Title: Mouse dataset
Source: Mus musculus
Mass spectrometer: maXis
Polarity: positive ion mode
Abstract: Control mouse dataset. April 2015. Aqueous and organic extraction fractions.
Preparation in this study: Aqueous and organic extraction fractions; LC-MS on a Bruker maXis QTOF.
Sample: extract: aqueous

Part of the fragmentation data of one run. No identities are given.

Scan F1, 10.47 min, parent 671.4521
strong (>30%): 317.1771 335.1916 337.1997
medium (5-30%): 160.0775 211.1302 216.7952 318.1818 319.1949 333.8799 336.1975 338.2028 339.2837 341.1776 342.1196 342.1712 343.1917 377.2703 393.2195 395.2562 452.1845 459.1773 500.0956 531.3818 551.1846 625.3538 629.3538 640.5146 650.6685

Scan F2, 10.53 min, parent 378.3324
strong (>30%): 378.3316
medium (5-30%): 91.0364 97.0985 98.9586 105.0691 109.1013 119.0863 127.1090 127.9923 128.9985 131.0887 132.9914 147.1139 151.9859 177.1676 188.0204 199.0694 206.0085 218.0542 227.0898 230.8078 284.8821 288.0822 289.2535 317.1805 330.1251 339.1701 341.1859

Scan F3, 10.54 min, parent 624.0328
strong (>30%): 622.0284
medium (5-30%): 477.9893 540.0061
weak (<5%): 393.9692 415.9719 455.9862 475.9911 558.0164 624.0316

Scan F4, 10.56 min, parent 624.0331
strong (>30%): 622.0294
medium (5-30%): 540.0068
weak (<5%): 331.9528 393.9715 413.9767 415.9738 455.9869 475.9920 477.9888 558.0154 624.0314

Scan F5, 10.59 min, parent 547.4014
strong (>30%): 293.1783 311.1875 329.1991
medium (5-30%): 294.1790 312.1899 330.1992 545.3916
weak (<5%): 150.9501 276.0003 286.0623 295.1832 313.1883 318.1737 319.2046 367.2583 461.2484

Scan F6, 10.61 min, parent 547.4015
strong (>30%): 293.1776 311.1881
medium (5-30%): 294.1814 312.1916 329.1979 330.2018
weak (<5%): 295.1783 313.1924 341.3051 545.3964

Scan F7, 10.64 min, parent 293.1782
strong (>30%): 293.1771
medium (5-30%): 91.0573 93.0642 109.0998 119.0163 121.0296 125.0575 125.0976 128.9827 135.1123 137.1291 147.0463 147.0922 151.0773 165.0969 173.0435 173.1377 174.9836 177.1649 178.0960 179.0135 183.1063 192.1196 219.2102 237.1458 259.1306 291.1528 291.2629

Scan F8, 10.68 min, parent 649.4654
strong (>30%): 321.2080 337.1999 339.2191 395.2484
medium (5-30%): 161.1343 185.0846 208.0559 293.1793 311.1868 311.6823 317.1344 319.1899 320.1944 322.2116 329.2115 333.1130 338.1989 340.2185 341.2201 357.2293 362.7034 376.1293 393.2272 394.2229 396.2563 397.2463 427.1525 649.4695

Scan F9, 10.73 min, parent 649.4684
strong (>30%): 319.1910 321.2106 337.2020 339.2209 357.2285
medium (5-30%): 179.0081 217.0121 243.0792 293.1771 311.1913 320.2007 322.2145 323.1990 329.2072 329.9568 336.1823 338.2086 340.2204 343.0296 343.1933 352.1758 352.2132 358.2303 395.1614 395.2411 482.0146 528.2531 649.4767

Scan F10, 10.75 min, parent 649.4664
strong (>30%): 321.2097 322.2111 339.2193
medium (5-30%): 215.0114 244.1042 251.1569 311.1843 312.1712 319.1932 320.2041 337.2096 340.2186 343.2013 345.7146 357.2268 358.2370 361.2041 367.1936 379.2867 389.2294 395.2485 403.2493 411.7462 415.2549 622.0305 647.3427 647.4230 649.4727

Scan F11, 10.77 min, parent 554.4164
strong (>30%): 244.1490 321.2074 339.2205 375.2661 376.2711 376.7701
medium (5-30%): 112.0279 131.0042 149.1316 197.8051 198.1284 198.1884 207.1287 223.0486 227.0439 245.1471 249.8686 263.2409 322.2136 340.2267 341.2994 357.2399 358.2373 377.2863 395.2480 429.1213 459.7534 502.1719

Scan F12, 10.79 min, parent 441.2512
strong (>30%): 321.2105 339.2187
medium (5-30%): 98.9725 123.1206 137.0150 139.1102 181.0778 203.0201 221.0858 223.1324 225.1137 243.1071 264.1806 270.9845 281.1783 293.1719 322.2106 328.2527 337.1999 338.2081 340.2293 357.2295 358.2365 359.2352 373.2055 411.2174 430.1320
weak (<5%): 437.2233

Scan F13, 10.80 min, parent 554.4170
strong (>30%): 149.0083 198.1277 207.1284 244.1470 321.2106 339.2199 375.2607 376.2739 376.7744
medium (5-30%): 95.0891 106.0502 112.0299 112.9913 131.0048 149.1312 206.1142 208.1354 223.0453 265.2509 266.2581 311.1906 336.1786 340.2232 367.1946 367.7773 377.2711 395.2342 413.2497

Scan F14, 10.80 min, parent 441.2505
strong (>30%): 321.2077 322.2154 339.2170 357.2264
medium (5-30%): 93.0718 107.0116 125.0176 131.0030 140.9164 149.1413 155.0860 159.9818 173.0487 185.0265 190.1742 201.1584 283.1046 293.1851 305.2022 311.1756 319.1940 321.1271 329.2017 337.2117 340.2203 343.1905 377.1992 419.2815

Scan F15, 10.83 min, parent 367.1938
strong (>30%): 367.1917
medium (5-30%): 97.9710 105.0014 110.9752 145.1061 149.0294 159.0474 163.0436 170.0231 179.0365 183.0712 191.0425 197.0491 209.0463 210.0538 227.0574 237.1182 248.1004 249.0754 281.1740 289.1066 317.2101 323.2453 329.2484
weak (<5%): 120.9980 129.0663 183.0286 339.2159

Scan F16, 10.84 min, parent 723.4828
strong (>30%): 367.1940 368.1955
medium (5-30%): 373.2092 385.2007
weak (<5%): 131.0044 135.1113 145.1076 175.1531 202.9661 223.0995 223.1531 227.0587 337.1622 340.2190 359.2473 369.1988 371.1568 371.2052 379.2737 380.2084 393.2155 413.3306 502.6578 543.9427 573.3779 701.4686 702.4528 721.3651

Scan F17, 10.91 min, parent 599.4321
strong (>30%): 319.1929 337.2037
medium (5-30%): 320.1971 338.2068 355.2136
weak (<5%): 321.1993 321.2103 322.2253 339.2069 356.2149

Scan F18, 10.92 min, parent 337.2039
strong (>30%): 131.0014 152.9922 153.0218 154.9960 170.9958 174.9878 176.9942 184.9871 185.0105 189.0049 199.0023 319.1922 337.2035
medium (5-30%): 139.0023 140.9931 142.9986 145.0122 150.9779 151.0038 164.9947 165.0169 167.0059 167.0361 168.9803 169.0160 183.0327 225.0406 239.0467

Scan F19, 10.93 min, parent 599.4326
strong (>30%): 319.1938 337.2039
medium (5-30%): 320.1960 338.2061 355.2151
weak (<5%): 321.2003 321.2284 339.2068 356.2144

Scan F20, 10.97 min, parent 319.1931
strong (>30%): 319.1921
medium (5-30%): 94.0633 97.9676 105.0732 107.0830 110.9777 123.1166 124.9870 133.0381 133.0995 137.0917 147.1155 152.1407 153.0233 163.1477 171.8802 175.1441 175.1783 185.0547 189.0915 191.1181 207.1066 245.2331 255.1591 257.1021 263.2357 282.1307 303.2155

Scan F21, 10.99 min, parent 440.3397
strong (>30%): 319.1927 337.2029
medium (5-30%): 123.1169 147.1125 163.1430 164.9870 223.1114 263.2401 320.1964 338.2050 339.2188 355.2145
weak (<5%): 119.0857 122.1039 141.0889 148.1221 149.1314 155.0166 161.1277 179.1838 203.1827 204.0307 267.1343 272.9734 317.2300 329.8121 330.7850 341.2002

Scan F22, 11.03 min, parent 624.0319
strong (>30%): 622.0285
medium (5-30%): 540.0055
weak (<5%): 343.1944 393.9693 475.9917 477.9899 558.0138 624.0309

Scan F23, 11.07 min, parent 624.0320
strong (>30%): 622.0291
medium (5-30%): 477.9886 540.0057
weak (<5%): 331.9530 343.1923 393.9702 455.9854 475.9939 558.0174 624.0311

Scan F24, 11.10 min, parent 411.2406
strong (>30%): 319.1933 320.1939 337.2047 369.2115
medium (5-30%): 112.0308 129.0664 130.9996 131.0888 151.0089 168.0432 173.0148 238.2118 244.1603 251.1034 261.8116 270.1204 271.1157 281.1792 292.2659 296.1369 321.3520 335.1749 338.2025 341.1980 347.2224 349.2911 369.2637 376.3173

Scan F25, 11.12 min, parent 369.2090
strong (>30%): 369.2098
medium (5-30%): 97.9752 109.0949 139.0469 165.0181 167.0642 168.0741 169.0120 169.0844 169.1051 173.1273 179.0481 188.0805 193.0451 207.1098 217.0721 230.0707 239.0961 240.0664 265.1098 292.2454 310.9696 321.1957 334.1804 337.2007 341.1924 355.9470 367.1968

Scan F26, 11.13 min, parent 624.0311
strong (>30%): 622.0289
medium (5-30%): 477.9904 540.0057 558.0162
weak (<5%): 331.9518 343.1942 393.9719 413.9770 415.9706 455.9856 475.9939 624.0349

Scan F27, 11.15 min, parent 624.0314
strong (>30%): 622.0292
medium (5-30%): 540.0060
weak (<5%): 393.9691 413.9773 455.9870 475.9940 477.9882 558.0168 624.0317

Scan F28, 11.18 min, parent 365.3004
strong (>30%): 319.1947 337.2022
medium (5-30%): 98.9884 119.0945 122.0192 128.9814 130.0450 131.0890 149.0077 157.0078 159.1246 169.0108 170.9919 174.9942 219.1076 233.0781 241.1221 263.2337 304.2261 305.1360 320.1969 321.2213 331.2126 338.2050 339.2102 341.8769 355.2087 361.7869

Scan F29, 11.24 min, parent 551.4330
strong (>30%): 295.1935 313.2044 331.2130
medium (5-30%): 102.0531 107.0878 117.0961 173.1430 188.0450 223.1056 257.2473 271.1614 275.2615 276.2583 285.2205 293.1783 294.7314 296.1949 297.2009 299.1913 301.2126 303.7367 314.2005 332.2122 349.2331 355.1700 442.9848 466.3141 521.3504

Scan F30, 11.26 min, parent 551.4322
strong (>30%): 295.1931 313.2036 331.2157
medium (5-30%): 109.1011 137.1362 164.0247 187.1482 187.1673 201.1782 257.2465 271.0992 276.2187 285.2334 296.1986 303.2418 305.0041 312.1956 314.2051 332.2144 333.2149 349.2284 413.3697 421.6590 424.1965 465.2018 471.0493 474.1168 511.2857

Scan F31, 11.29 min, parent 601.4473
strong (>30%): 345.2092 346.2125 363.2189
medium (5-30%): 301.2119 325.2075 337.2045 343.1902 364.2241
weak (<5%): 204.1247 295.2040 301.0270 302.2083 307.1935 319.1331 319.1963 321.2155 322.2148 329.2343 330.2245 338.2067 339.2489 342.9964 346.2773 347.2225 349.1935 351.2204 361.2010 534.2762

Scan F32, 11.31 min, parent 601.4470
strong (>30%): 345.2097 346.2097 363.2185
medium (5-30%): 109.0990 301.2148 302.2167 303.2113 304.2283 319.1884 321.1841 325.2124 326.2099 337.2036 338.2092 343.1944 344.1920 345.2691 347.2090 361.2041 364.2228
weak (<5%): 150.1248 165.1711 240.2390 264.2375 307.1962 321.2260 349.2000 440.7591

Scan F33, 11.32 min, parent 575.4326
strong (>30%): 319.1917 337.2021 338.2093
medium (5-30%): 95.0852 123.0492 163.1464 175.0310 240.9212 257.2497 260.0080 279.2158 294.2233 295.1478 295.1917 313.2061 315.2011 317.1686 320.1150 320.1958 331.2088 332.1983 339.2036 341.2109 350.1357 355.2136 462.3900 469.3100 529.3102

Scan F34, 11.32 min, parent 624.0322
strong (>30%): 622.0286
medium (5-30%): 477.9886 540.0052
weak (<5%): 393.9704 415.9707 455.9850 475.9922 541.0075 558.0127 624.0325

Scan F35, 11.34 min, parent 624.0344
strong (>30%): 622.0285
medium (5-30%): 540.0059
weak (<5%): 393.9696 415.9727 455.9877 475.9931 477.9897 558.0150 624.0287

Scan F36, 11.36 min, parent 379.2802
strong (>30%): 295.1915 313.2032 331.2148
medium (5-30%): 167.0079 170.9971 193.1306 251.1128 259.9022 296.2014 297.2267 314.2047 332.2222 335.2451 337.1950 349.2191 379.2801
weak (<5%): 112.0814 124.8862 162.0082 173.9873 203.0229 227.0281 243.0544 261.1356 268.9277 297.8554 346.2032 360.2554

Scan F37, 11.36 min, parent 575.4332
strong (>30%): 319.1916 337.2030
medium (5-30%): 139.1431 193.1112 212.0451 217.0679 220.1340 221.2249 257.1566 285.2249 295.1992 297.1652 297.6766 301.2066 313.2005 315.2337 317.1760 319.0833 319.2644 320.1949 321.2072 338.2080 355.2111 356.2165 457.7457 573.3951 573.4319 575.4255

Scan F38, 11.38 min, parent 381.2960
strong (>30%): 295.1947 296.1972 313.2045 314.2109 331.2126
medium (5-30%): 95.0853 177.0379 181.0430 207.1328 211.1391 212.9155 219.0912 236.0439 272.0439 275.0656 279.2159 304.2230 317.1916 319.1901 332.2135 333.2406 335.2052 337.2135 342.2395 349.2249 360.2455 379.2796 381.2968

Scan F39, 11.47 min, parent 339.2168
strong (>30%): 170.9922 321.2137 339.2200
medium (5-30%): 64.0811 116.9497 131.0021 146.9946 150.9819 154.9987 155.9945 156.9749 157.0161 157.9794 165.0040 167.0007 169.0300 178.9762 189.0075 190.0103 191.0089 193.0483 197.0584 203.0201 205.0555 295.1948 313.2061 319.1932 337.2005

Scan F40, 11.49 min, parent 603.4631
strong (>30%): 321.2087 339.2194
medium (5-30%): 319.1917 322.2102 337.2038 340.2233 357.2298
weak (<5%): 320.1978 323.2138 325.2085 338.2026 341.2216 358.2305 359.2353

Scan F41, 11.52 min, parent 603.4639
strong (>30%): 321.2088 339.2194
medium (5-30%): 322.2108 337.2030 340.2226 357.2307
weak (<5%): 319.1913 323.2252 341.2262 358.2340 359.2411

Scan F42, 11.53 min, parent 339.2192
strong (>30%): 321.2073 322.2136 339.2212
medium (5-30%): 116.9496 123.0082 131.0053 142.9952 144.9541 144.9961 145.0308 155.0215 157.0154 167.0385 171.0063 174.9870 179.0309 181.0544 189.0063 189.0286 192.0588 195.0713 197.0806 201.0273 203.0203 207.0494 217.1527 225.0373 226.0282

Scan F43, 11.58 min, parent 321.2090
strong (>30%): 149.1296 153.1239 247.2348 265.2459 319.1912 321.2100
medium (5-30%): 95.0861 97.0619 97.9673 101.0584 107.0879 110.9772 111.1166 121.0987 123.1199 135.1166 137.0266 163.0397 163.1488 167.0410 168.0405 183.0803 195.1688 201.8676 209.1876 261.1197 295.2162 317.1806

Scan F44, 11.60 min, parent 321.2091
strong (>30%): 321.2087
medium (5-30%): 57.0657 60.9172 90.0914 93.0661 97.1005 109.0990 121.1038 123.0117 131.0146 135.1176 143.1031 149.1284 165.1568 175.0810 177.0166 181.1580 186.0525 195.1604 195.1817 199.0273 212.1407 218.1305 222.1256 223.2007 255.1276 265.2555 319.1858

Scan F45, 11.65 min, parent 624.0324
strong (>30%): 622.0292
medium (5-30%): 540.0049
weak (<5%): 393.9710 455.9853 475.9944 477.9892 558.0151 624.0294

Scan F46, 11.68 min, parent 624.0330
strong (>30%): 622.0288
medium (5-30%): 477.9868 540.0057 558.0161
weak (<5%): 393.9700 455.9868 475.9935 624.0318

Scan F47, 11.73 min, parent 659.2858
strong (>30%): 659.2829
medium (5-30%): 109.1115 127.9946 155.9845 191.1718 223.0967 238.0561 251.1128 260.9814 261.1615 321.2077 336.1841 341.2405 342.9891 352.1572 354.1956 356.1197 358.0075 365.3007 368.4380 375.1998 378.0656 378.3250 406.1480 488.1820 492.2756 502.6893 570.0519

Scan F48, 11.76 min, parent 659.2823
strong (>30%): 659.2833
medium (5-30%): 133.0970 136.0731 137.9694 138.0512 168.1540 176.9823 195.0798 198.9992 201.1330 216.0310 220.0515 228.0405 234.9595 238.0651 291.2119 294.1366 305.1917 331.2124 334.1591 336.1663 341.2478 348.2266 361.2721 366.2342 478.3337 508.1253 517.7802

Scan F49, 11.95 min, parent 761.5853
strong (>30%): 184.0720
medium (5-30%): 76.0757 91.0232 185.0743 297.1311 327.0894 327.2441 410.4956 427.3260 427.7498 497.7448 536.0675 571.5977 620.6008 761.5875
weak (<5%): 124.9996 310.9056 311.9603 325.2203 337.1831 355.2491 359.1195 443.3036 458.4233 461.2144 467.6607 497.8555 758.5667

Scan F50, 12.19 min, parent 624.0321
strong (>30%): 622.0292
medium (5-30%): 540.0051
weak (<5%): 393.9703 475.9932 477.9899 558.0147 624.0351

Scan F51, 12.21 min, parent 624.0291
strong (>30%): 622.0285
medium (5-30%): 477.9888 540.0046 558.0175
weak (<5%): 351.9565 393.9689 413.9770 455.9875 475.9937 541.0032 624.0338
